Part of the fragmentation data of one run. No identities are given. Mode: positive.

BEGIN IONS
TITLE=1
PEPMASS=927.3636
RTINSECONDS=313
177.0892 31
193.1003 40
201.1595 23
239.1365 21
247.1467 21
248.1526 22
260.9526 20
267.1692 27
305.1944 22
344.3147 28
365.2062 60
417.1885 28
567.2526 20
627.2920 36
687.2994 26
689.3022 22
790.9903 22
867.3487 20
923.0148 100
923.4238 28
924.0217 49
924.4581 20
END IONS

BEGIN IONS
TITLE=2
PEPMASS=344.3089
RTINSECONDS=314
96.0807 7
105.0325 39
106.0349 11
109.1010 6
120.1581 7
123.0080 6
151.1113 6
163.0760 33
164.0783 12
218.9989 6
225.2198 13
226.0876 6
251.2016 6
276.2635 15
278.2822 8
279.2877 6
291.2646 9
306.2707 7
308.2922 100
309.3001 34
326.3043 25
342.2979 7
END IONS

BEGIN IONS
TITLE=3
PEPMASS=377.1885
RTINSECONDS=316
93.0876 4
105.0321 18
111.0425 6
111.0811 4
129.0539 4
135.1216 4
159.0859 4
166.1309 4
177.0907 43
179.0923 6
183.1020 15
191.1801 6
195.0984 6
201.1397 5
207.1332 4
209.1525 4
213.1102 4
255.1557 6
322.1249 4
358.2294 6
371.2280 4
377.1936 100
END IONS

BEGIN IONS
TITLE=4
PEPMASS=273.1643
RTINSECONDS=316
95.0855 18
101.0596 30
111.0442 72
112.0466 23
129.0552 43
139.1056 21
141.0883 19
142.1303 17
147.0598 19
155.1014 17
173.1166 17
201.1101 100
211.0372 20
213.0928 17
225.1790 17
226.0898 18
228.1633 20
238.2180 20
253.1812 17
254.2453 17
257.0617 27
257.2450 30
END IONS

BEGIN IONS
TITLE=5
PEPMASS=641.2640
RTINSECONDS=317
95.0448 20
109.0989 42
119.0883 36
128.0587 26
161.1336 26
199.1476 100
200.1484 30
201.1058 25
227.1283 34
277.2134 28
295.2227 29
301.1445 29
329.1808 33
335.2213 28
337.1062 33
341.1933 30
365.3142 23
399.2016 21
581.2518 43
599.1988 23
609.3516 24
638.3344 26
END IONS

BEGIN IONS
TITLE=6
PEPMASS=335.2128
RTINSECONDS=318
105.0320 39
105.0524 23
106.0369 36
119.0839 23
121.0664 22
124.1209 27
149.0583 100
150.0634 88
161.0957 24
165.1279 23
187.1333 30
206.1500 22
209.1266 24
215.1437 23
221.1148 25
257.1669 24
261.1227 26
291.1875 25
292.0425 23
316.1650 29
333.2053 34
333.2815 24
END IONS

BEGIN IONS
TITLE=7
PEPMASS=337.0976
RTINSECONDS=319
95.0855 12
106.0349 16
116.0766 15
121.0927 11
135.1108 11
142.0758 13
153.0937 13
173.0957 13
207.1334 15
214.9980 12
216.9966 14
217.0962 16
221.2285 12
238.1474 21
239.1640 12
239.2316 11
257.9806 12
271.1346 12
313.0512 12
319.2253 17
335.1739 19
335.2191 100
END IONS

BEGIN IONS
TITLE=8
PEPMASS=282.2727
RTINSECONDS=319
103.0508 32
107.0836 32
109.1023 55
111.1121 32
129.0539 42
153.0900 68
155.1088 33
161.1311 32
181.1549 30
185.0341 36
225.1999 30
244.1368 30
247.2406 61
250.1156 33
251.1291 30
252.2666 100
263.1955 30
264.2680 65
265.0796 41
265.1023 30
265.2480 55
275.0806 32
END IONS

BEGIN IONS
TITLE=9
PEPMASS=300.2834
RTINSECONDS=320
252.2673 16
253.2704 4
257.2444 6
258.2477 3
264.2675 5
281.2072 4
282.2779 100
283.2802 16
284.2864 3
END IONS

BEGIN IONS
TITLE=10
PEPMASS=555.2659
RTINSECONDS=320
97.0987 60
103.0387 58
116.0787 71
121.0992 56
125.0961 64
129.0539 53
158.1594 53
187.0245 56
189.1076 91
221.0984 56
224.1390 53
279.1846 62
315.1830 71
319.1842 64
325.2332 60
337.1038 80
345.2079 56
397.2332 56
457.2529 58
496.1739 56
523.3910 100
553.3484 93
END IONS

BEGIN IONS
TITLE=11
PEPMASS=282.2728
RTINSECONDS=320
93.0704 8
95.0835 9
105.0678 7
109.0968 8
111.1184 8
116.0766 8
125.0560 8
125.0938 7
137.1312 10
149.1311 8
153.1244 7
155.1063 7
163.1513 9
171.1369 8
196.1742 8
205.0980 8
231.1279 9
247.2375 8
263.2023 11
264.2688 14
267.1878 8
282.2769 100
END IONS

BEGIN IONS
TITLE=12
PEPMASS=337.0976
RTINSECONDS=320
97.9685 8
113.0950 8
123.0432 11
134.0706 9
137.0637 9
145.0990 11
158.0894 8
159.9698 10
161.1311 9
185.1234 10
225.1163 9
235.0008 9
236.0199 19
241.1174 13
249.1387 9
251.2016 9
260.1662 9
273.1352 11
302.2000 10
319.1948 9
335.1841 9
335.2185 100
END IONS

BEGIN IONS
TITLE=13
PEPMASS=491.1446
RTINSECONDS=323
105.0334 13
149.0594 13
150.0612 3
267.0541 3
334.0958 100
335.0970 7
336.0914 2
371.0787 6
475.1050 13
476.1093 4
END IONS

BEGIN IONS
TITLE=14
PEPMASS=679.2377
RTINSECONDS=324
126.0986 3
149.0967 6
160.9695 3
164.0830 3
209.0537 3
220.1090 3
249.1103 3
251.1510 3
335.2260 3
337.1025 65
338.1061 17
339.1067 7
340.1186 5
349.2087 3
365.1344 100
366.1367 29
373.2223 5
419.2409 4
486.2724 3
519.7914 3
525.2449 3
550.0217 3
END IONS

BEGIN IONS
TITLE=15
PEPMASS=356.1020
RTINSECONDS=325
104.9403 3
105.0336 31
120.0948 3
133.0997 3
135.1200 3
147.1851 3
149.0590 100
149.0919 4
150.0589 5
171.1185 3
175.1182 3
188.1544 3
234.0872 3
239.1516 3
275.2387 3
295.1902 3
306.1352 3
312.1792 4
335.2588 3
339.2824 3
354.0839 4
356.1063 19
END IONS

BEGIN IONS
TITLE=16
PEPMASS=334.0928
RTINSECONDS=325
105.0332 10
149.0593 100
150.0623 11
315.1225 10
316.1242 3
332.3174 2
334.0948 8
END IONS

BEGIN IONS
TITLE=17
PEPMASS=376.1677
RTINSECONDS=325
105.0330 27
106.0363 3
149.0594 100
150.0615 13
337.1015 5
END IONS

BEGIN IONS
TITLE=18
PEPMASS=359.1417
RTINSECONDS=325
105.0327 71
106.0344 10
113.0590 4
130.0994 5
141.1601 5
143.0918 4
149.0584 87
150.0603 11
151.0623 5
163.0744 100
164.0763 14
190.1231 4
195.0479 4
201.0831 5
202.1050 4
209.0603 4
250.1752 5
283.2218 5
288.1448 5
294.2755 4
302.1444 4
315.1476 5
END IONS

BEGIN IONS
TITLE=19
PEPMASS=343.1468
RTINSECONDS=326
105.0334 40
106.0359 9
107.0424 6
109.0636 6
127.0045 5
149.0613 13
153.0923 10
163.0757 100
164.0775 9
165.0876 5
185.0530 6
189.1171 6
195.0452 6
195.0965 5
227.1612 5
242.1432 6
261.2158 5
277.2213 5
288.1583 5
323.1889 7
327.2511 7
334.6984 5
END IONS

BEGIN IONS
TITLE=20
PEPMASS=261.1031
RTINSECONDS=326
99.0775 50
122.0198 61
125.0957 50
126.9776 59
143.1013 59
154.0952 59
161.1259 55
163.1487 52
167.0572 59
167.1060 48
177.9473 48
179.1800 50
207.1359 45
221.0510 45
227.2031 59
241.2685 45
242.1185 45
243.2098 73
252.9090 50
258.2743 89
259.1054 48
259.2823 100
END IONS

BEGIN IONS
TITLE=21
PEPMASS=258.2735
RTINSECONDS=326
99.0821 13
105.0319 30
117.0894 14
123.0432 16
125.0971 23
143.1062 13
145.1205 14
147.1152 13
159.1435 14
163.0744 100
164.0781 13
169.0185 13
171.0987 21
172.1057 14
189.1118 37
213.0927 14
223.1707 13
225.1441 14
225.1938 26
240.2690 54
241.2717 22
256.2633 21
END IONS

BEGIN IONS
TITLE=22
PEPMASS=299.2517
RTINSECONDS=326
105.0352 12
109.0989 13
123.1167 23
133.1008 15
139.1125 12
155.1413 14
161.1323 11
163.0742 12
165.1610 10
175.1444 14
177.1642 11
182.1543 13
245.2253 12
253.2460 13
254.2804 14
257.2466 27
263.2344 14
266.2806 12
275.2577 19
281.2475 11
282.2513 14
284.2945 100
END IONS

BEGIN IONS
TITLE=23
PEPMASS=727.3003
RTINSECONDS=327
105.0687 64
129.0682 57
141.0678 42
143.0838 29
162.0940 32
171.1186 31
183.1123 33
211.1237 31
225.1631 46
259.1714 29
263.0797 44
302.3029 32
305.2107 31
337.1020 64
345.1978 35
373.2301 29
411.2343 100
412.2372 40
427.2043 35
647.3384 29
724.4193 32
725.4155 34
END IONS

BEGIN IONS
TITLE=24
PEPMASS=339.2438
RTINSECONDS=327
163.0758 3
337.1046 100
337.1897 4
337.2340 3
END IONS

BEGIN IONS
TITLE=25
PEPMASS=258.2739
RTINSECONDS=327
105.0304 4
107.0856 2
109.0994 1
111.0449 1
127.1143 2
139.0726 1
141.0892 1
160.0124 1
163.0756 7
163.1512 1
164.0731 1
171.1055 1
189.1074 1
191.1690 1
205.0723 2
208.0956 2
225.1818 4
227.1012 2
240.1981 2
240.2662 3
243.2137 1
258.2773 100
END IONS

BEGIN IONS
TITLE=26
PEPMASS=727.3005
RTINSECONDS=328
123.0828 44
135.0715 48
145.1026 43
155.0877 51
197.1304 87
221.0805 44
225.1616 100
226.1573 62
228.1331 46
251.1715 43
285.1807 52
286.1836 54
291.1325 52
337.1000 82
475.2609 44
547.2508 51
590.7940 46
646.3007 48
647.3145 44
653.4095 48
655.4796 49
724.3633 56
END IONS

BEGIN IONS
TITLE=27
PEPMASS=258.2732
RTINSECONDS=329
97.0614 27
103.0749 21
105.0364 23
117.0918 26
119.0860 20
125.0998 28
149.1283 22
155.1384 20
163.0729 62
164.0788 23
175.1445 23
179.0842 20
183.1732 24
195.0562 21
203.1850 25
225.1489 22
239.1362 22
240.1980 22
240.2304 100
240.2672 66
241.2249 34
242.2267 22
END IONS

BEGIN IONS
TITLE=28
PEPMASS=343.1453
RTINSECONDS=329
105.0319 44
123.0453 6
128.0815 16
149.0603 7
153.0751 5
163.0743 100
163.1055 5
164.0787 11
168.1072 5
181.1601 5
201.1116 13
217.0667 5
225.2295 5
228.1381 6
253.2158 6
253.2442 5
264.9888 5
273.1686 11
282.2750 15
306.2847 5
311.2237 5
341.2040 5
END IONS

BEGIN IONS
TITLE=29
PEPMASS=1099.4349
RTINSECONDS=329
117.0680 59
128.0642 72
131.0826 72
145.1013 66
187.1549 79
205.1036 56
299.1768 59
357.2182 65
417.2452 81
477.2574 57
619.2776 47
679.3110 47
680.3140 65
739.3331 56
740.3253 51
799.3519 100
919.4016 74
920.3938 93
979.4092 76
980.4254 90
1039.4476 49
1095.5123 60
END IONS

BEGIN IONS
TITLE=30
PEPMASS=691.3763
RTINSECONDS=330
101.0594 14
111.0436 30
112.0459 7
129.0532 14
183.0983 7
201.1113 49
202.1155 7
273.1692 100
274.1719 21
275.1682 4
291.1797 7
401.2160 70
402.2191 13
473.2733 43
474.2773 12
601.3197 67
602.3254 15
603.3251 4
673.3804 53
674.3818 25
675.3840 7
691.3819 5
END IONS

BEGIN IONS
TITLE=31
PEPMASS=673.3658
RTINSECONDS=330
101.0576 24
109.1030 17
111.0454 33
129.0550 28
149.0570 12
163.0731 16
165.0855 10
168.0995 11
201.1105 53
221.0806 15
231.0975 11
233.0814 10
255.1619 16
273.1688 100
274.1715 14
335.2151 13
338.1226 10
343.1526 10
345.1671 12
365.1734 10
601.3290 12
635.3757 11
END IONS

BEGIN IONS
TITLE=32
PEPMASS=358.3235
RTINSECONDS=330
95.0893 6
99.0795 6
100.8606 6
105.0323 59
111.0483 8
113.0970 6
163.0746 100
164.0774 20
185.0070 6
221.1279 6
245.1224 6
257.1285 6
273.1687 7
292.3004 7
300.2880 7
313.2094 7
322.3070 27
323.3125 11
329.1457 6
341.1894 6
343.2085 6
356.2766 15
END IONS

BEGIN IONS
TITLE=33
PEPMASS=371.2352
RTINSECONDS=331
93.0722 27
109.0989 34
111.0793 29
125.0909 43
127.1099 52
128.1109 30
149.0615 39
153.0908 27
161.1260 35
171.1022 67
175.1524 27
179.1162 44
183.0328 30
189.1111 67
201.1142 36
213.0288 30
227.1253 100
252.0624 29
277.2148 62
335.1205 27
337.2202 30
351.3036 43
END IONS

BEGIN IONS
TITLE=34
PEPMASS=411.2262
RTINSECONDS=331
91.0521 61
107.0836 58
109.0657 58
143.0062 58
147.1248 69
152.1075 69
158.1068 64
177.0877 100
178.0959 64
189.1376 69
191.1044 58
223.1339 58
227.0517 64
227.1792 69
255.1399 78
257.0410 58
273.1614 67
303.2236 61
305.1689 64
313.2059 64
373.1418 64
409.1523 64
END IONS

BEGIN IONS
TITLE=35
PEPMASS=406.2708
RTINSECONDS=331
97.1032 10
97.9921 8
119.0513 9
125.0924 9
127.1121 12
137.0916 8
145.1037 9
191.1015 12
201.1428 18
209.1179 9
227.1274 26
239.1670 8
245.1340 22
246.1382 11
267.1552 9
305.0926 8
325.1721 8
364.6873 8
370.1943 8
371.2415 100
372.2409 21
388.2324 8
END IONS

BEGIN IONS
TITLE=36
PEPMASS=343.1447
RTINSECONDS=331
95.0846 5
105.0328 29
105.0666 5
107.0836 5
109.0296 7
123.0387 5
127.1098 5
144.0304 5
153.1342 5
163.0745 100
164.0762 18
166.1257 6
175.1445 5
176.1511 5
182.0792 5
193.1236 13
194.1217 11
278.1324 5
291.1920 19
292.1961 9
305.2350 5
309.1989 6
END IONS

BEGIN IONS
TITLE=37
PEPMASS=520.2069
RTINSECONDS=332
98.9865 7
99.0431 6
105.0328 14
106.0398 6
121.0991 5
149.0591 100
163.0743 6
183.1000 8
184.0716 24
193.0850 9
227.1611 5
293.1011 41
294.1053 13
337.1280 16
357.2234 7
360.2720 9
370.1827 6
437.2815 6
498.9986 6
503.1908 7
505.3407 8
517.2731 7
END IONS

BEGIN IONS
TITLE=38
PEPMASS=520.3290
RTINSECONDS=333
105.0322 9
117.0894 8
124.9993 10
149.0589 26
163.0736 16
164.0814 6
184.0726 100
185.0761 7
193.0869 4
207.0958 4
209.1149 3
218.0931 3
221.1178 4
261.1080 4
264.2397 3
293.1000 4
315.1934 5
323.1386 4
337.1246 5
483.2868 3
502.3329 6
507.4938 6
END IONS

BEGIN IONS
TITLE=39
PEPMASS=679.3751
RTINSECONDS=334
109.0989 5
137.1324 5
149.1284 5
161.1303 5
163.0571 7
227.1263 7
245.2254 19
263.2363 61
264.2399 13
337.1036 43
337.2701 16
338.1021 6
338.2730 12
355.2826 37
356.2881 16
365.1337 100
366.1379 15
367.1390 5
499.3235 5
500.3321 8
660.4394 5
679.3690 6
END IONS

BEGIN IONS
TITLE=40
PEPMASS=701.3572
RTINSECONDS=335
105.0707 33
127.0740 36
163.0573 39
175.0893 34
195.0980 33
218.1461 32
241.1204 34
273.0464 32
292.2056 32
333.1726 36
337.0982 32
356.2856 87
375.2186 33
391.3436 32
439.2587 32
461.3047 33
481.2177 37
523.3149 46
539.3214 74
542.3303 50
698.3633 46
699.4019 100
END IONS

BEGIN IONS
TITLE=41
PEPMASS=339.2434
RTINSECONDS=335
105.0292 3
119.0860 3
121.0620 3
123.1182 3
125.0960 3
163.0748 6
168.0454 3
195.0425 3
207.2145 4
225.0775 3
226.1406 4
255.1018 3
279.1936 4
289.2157 4
301.1032 4
304.2181 3
319.1557 3
322.1783 3
337.1037 100
337.2341 8
337.2606 4
339.2481 17
END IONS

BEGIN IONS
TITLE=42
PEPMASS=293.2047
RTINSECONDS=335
91.0502 18
95.0497 42
107.0843 23
121.0632 32
121.1004 38
139.1149 26
149.0929 21
151.1121 55
155.1013 25
165.1243 18
167.1050 19
167.1395 23
179.1109 30
223.1300 100
229.1572 23
248.2137 27
275.1630 18
275.1990 41
276.2079 44
277.2130 46
278.2087 29
291.1877 28
END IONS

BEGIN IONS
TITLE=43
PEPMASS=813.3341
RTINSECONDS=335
95.0835 44
117.0683 44
129.0676 62
145.1000 39
157.0849 38
160.0879 37
182.1066 38
195.1111 75
227.1253 53
251.1778 100
252.1788 56
311.1959 61
351.0131 37
432.2615 37
453.2217 41
473.2463 58
513.2414 61
573.2539 47
633.2772 37
732.3656 41
809.4017 37
811.3986 37
END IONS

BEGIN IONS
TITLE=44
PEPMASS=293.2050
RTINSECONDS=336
95.0477 7
99.0804 6
121.0663 5
121.0984 6
135.1120 5
139.1086 5
141.0925 5
145.0989 4
147.1176 5
151.1101 39
152.1138 10
177.1277 15
191.1408 8
215.1886 4
223.1339 7
247.2038 10
275.1994 10
276.2038 5
277.2166 4
291.1360 4
291.1899 6
293.2086 100
END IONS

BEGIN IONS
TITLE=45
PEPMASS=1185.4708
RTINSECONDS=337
143.0847 39
179.0816 31
181.1025 39
231.1342 34
245.1359 30
443.2531 39
503.2789 45
765.3482 72
825.3729 32
826.3589 85
885.3790 81
886.3901 65
945.3971 52
946.3992 49
1005.4335 100
1006.4250 53
1065.4465 92
1066.4579 39
1125.4731 41
1126.4739 53
1181.5388 53
1183.5352 31
END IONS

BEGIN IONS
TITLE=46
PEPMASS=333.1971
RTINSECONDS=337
96.9988 3
105.0329 33
105.0707 4
119.9075 3
141.1263 4
149.0592 100
150.0620 14
151.0965 5
161.1310 3
169.0159 4
187.1006 4
193.1838 4
271.0886 3
279.2278 5
295.0488 5
295.1356 3
299.0594 4
314.6784 4
315.1653 4
315.1946 4
316.1906 4
317.2016 6
END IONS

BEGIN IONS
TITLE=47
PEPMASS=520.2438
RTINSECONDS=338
104.1052 44
105.0329 64
105.1079 10
109.0283 11
117.0904 40
118.0944 15
124.9953 32
157.1009 10
163.0747 100
164.0794 17
184.0732 61
185.1179 10
207.0638 17
221.1164 40
252.1413 11
265.1120 14
370.1329 15
372.1899 11
502.3257 19
503.3401 11
510.3296 11
518.2684 16
END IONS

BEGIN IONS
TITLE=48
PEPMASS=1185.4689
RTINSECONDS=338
231.1157 28
243.1205 29
263.1432 25
276.1432 29
277.1542 26
444.2549 25
503.2682 43
645.3024 34
765.3384 49
826.3681 27
827.3637 31
886.3874 26
945.4086 100
1005.4332 72
1006.4385 31
1065.4484 76
1066.4493 56
1125.4805 48
1126.4849 27
1180.5353 26
1181.5436 27
1182.5549 31
END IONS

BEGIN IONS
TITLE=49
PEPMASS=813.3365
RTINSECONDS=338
91.0513 63
107.0877 58
121.0641 63
155.0840 70
165.0690 60
180.0967 63
181.1227 63
227.1282 100
251.1824 93
263.1430 60
299.1487 68
304.8252 60
311.1263 60
331.1181 63
371.1779 65
419.2735 63
437.2192 75
513.2550 80
553.6273 65
651.1349 63
673.1119 65
742.5206 60
END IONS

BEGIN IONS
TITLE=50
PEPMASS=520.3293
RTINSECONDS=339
98.9838 11
104.1061 42
105.0317 15
105.1107 8
117.0899 20
124.0818 6
124.9987 38
149.0224 4
163.0743 38
166.0596 9
184.0728 100
185.0723 10
221.1101 10
265.1048 10
291.1960 6
323.1472 5
337.2739 4
343.1496 5
496.7406 4
502.3263 30
503.3352 9
518.3182 7
END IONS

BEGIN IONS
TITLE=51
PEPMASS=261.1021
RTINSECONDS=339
106.0860 80
113.0639 92
115.0506 76
123.0806 92
145.0965 80
161.8865 76
173.1165 80
205.0865 88
225.1520 80
225.1878 96
227.1012 92
239.1485 100
243.2304 84
245.1192 84
251.1510 100
END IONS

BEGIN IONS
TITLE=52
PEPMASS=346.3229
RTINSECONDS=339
97.0986 18
105.0748 16
119.0448 15
149.0540 45
160.0904 15
163.0729 68
171.0327 16
173.9677 16
178.9991 16
201.1198 16
253.1462 15
270.1956 16
271.1835 17
280.3036 16
293.2756 15
298.3076 37
301.1534 17
310.3099 59
328.3198 100
329.0267 14
333.1471 14
344.2922 15
END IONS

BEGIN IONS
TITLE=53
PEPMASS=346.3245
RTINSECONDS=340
95.0854 19
99.0815 14
105.0337 56
106.0369 19
109.1051 14
119.0514 31
149.0587 76
163.0745 89
171.1004 14
178.0959 13
195.0341 12
199.1454 17
207.0987 14
259.1441 16
261.0391 13
298.2759 19
310.3087 84
311.1404 13
326.2610 17
327.2691 20
328.3228 100
329.3238 38
END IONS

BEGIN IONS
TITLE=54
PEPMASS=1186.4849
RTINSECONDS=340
105.0646 15
117.0682 13
143.0871 14
155.0841 12
187.1114 19
191.1058 14
221.1308 14
443.2554 19
705.3260 15
765.3590 17
825.3605 14
826.3757 16
885.3820 21
886.3942 15
945.4081 15
946.4101 24
947.4203 14
1005.4175 29
1066.4451 20
1126.4700 16
1183.5378 12
1186.5024 100
END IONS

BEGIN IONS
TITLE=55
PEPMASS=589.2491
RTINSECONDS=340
99.0775 39
125.0947 38
126.0942 38
149.0583 49
194.1217 35
227.1260 97
227.1702 35
261.1104 51
318.1512 42
329.2431 36
337.1064 61
392.3155 43
410.3234 100
411.3257 92
415.2342 46
428.3357 63
429.6941 40
437.0987 36
572.3795 82
577.2547 38
586.3759 40
587.3211 61
END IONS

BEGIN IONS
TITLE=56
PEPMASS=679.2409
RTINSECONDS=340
107.0877 4
227.1252 6
277.2180 5
317.0493 4
337.1044 44
338.1092 9
338.2688 4
339.1123 4
351.1201 47
352.1198 15
365.1340 100
365.2091 5
366.1361 30
385.1617 6
414.3095 5
463.3780 5
521.5425 5
555.2048 5
572.0408 4
663.4086 6
675.3914 5
677.4061 5
END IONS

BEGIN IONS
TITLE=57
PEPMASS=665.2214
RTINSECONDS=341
109.1006 7
141.0963 8
158.0667 7
189.0937 7
216.1801 7
224.1418 7
239.1485 7
323.2210 7
337.1031 51
338.1057 25
351.1186 100
352.1206 41
353.1228 16
365.1337 13
368.0894 7
459.3508 7
476.1238 7
486.3439 7
500.2918 8
630.8849 8
663.3345 11
663.3992 13
END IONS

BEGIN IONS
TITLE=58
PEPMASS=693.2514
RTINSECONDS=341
119.0860 9
125.0988 10
184.0686 10
209.1552 15
210.0907 10
279.0801 10
323.0995 10
351.1176 87
352.1194 25
365.1346 100
366.1352 29
381.1051 13
389.2028 11
471.2386 10
483.9690 10
522.2601 10
553.0939 12
671.4365 16
672.4105 11
690.4164 11
691.3605 22
691.4207 11
END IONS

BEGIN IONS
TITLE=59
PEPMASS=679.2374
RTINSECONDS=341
95.0863 7
107.0876 6
133.1092 6
136.1202 7
177.0520 6
222.1371 6
243.0970 6
277.2169 6
293.2122 8
333.1616 7
337.1029 53
338.1068 13
351.1196 78
351.1839 8
352.1192 19
365.1336 100
366.1337 25
367.1455 8
399.2172 6
439.2563 9
637.8403 6
677.3157 8
END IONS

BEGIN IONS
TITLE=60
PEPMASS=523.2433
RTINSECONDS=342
101.0603 6
105.0328 35
106.0368 4
111.0433 8
123.0429 6
129.0548 6
177.0905 100
178.0951 12
179.0942 4
183.1010 3
201.1115 64
202.1124 8
377.1954 66
378.1992 14
395.2083 5
401.2168 18
402.2200 5
505.2448 11
506.2434 3
END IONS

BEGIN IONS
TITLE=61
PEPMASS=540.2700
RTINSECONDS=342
101.0587 7
105.0332 27
106.0367 5
111.0433 10
123.0427 4
129.0540 9
177.0905 100
178.0930 10
195.1015 3
201.1115 53
202.1145 7
329.1590 3
377.1951 58
378.1977 14
395.2056 5
396.2082 5
401.2164 21
402.2180 3
505.2406 9
506.2436 3
523.2494 12
524.2552 2
END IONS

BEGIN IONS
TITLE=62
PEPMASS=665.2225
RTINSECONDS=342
99.0438 5
107.0856 5
112.0907 5
137.0973 5
143.1084 5
157.0859 5
161.0945 5
163.0725 6
181.0986 5
223.9811 5
236.1449 5
250.2192 5
273.1810 5
337.1009 71
338.1091 7
339.1045 5
351.1196 100
352.1216 15
373.1954 5
529.2897 5
606.7557 5
649.3713 6
END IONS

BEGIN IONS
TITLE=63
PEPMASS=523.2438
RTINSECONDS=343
101.0582 3
105.0329 24
106.0383 5
111.0431 7
123.0419 3
129.0532 3
177.0904 100
178.0945 16
201.1111 49
202.1122 7
377.1945 59
378.1966 17
379.2043 4
395.2025 4
401.2161 13
402.2140 7
505.2414 6
506.2470 2
521.3419 2
END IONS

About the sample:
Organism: Homo sapiens
Instrument: maXis
This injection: material: skin swab
Title: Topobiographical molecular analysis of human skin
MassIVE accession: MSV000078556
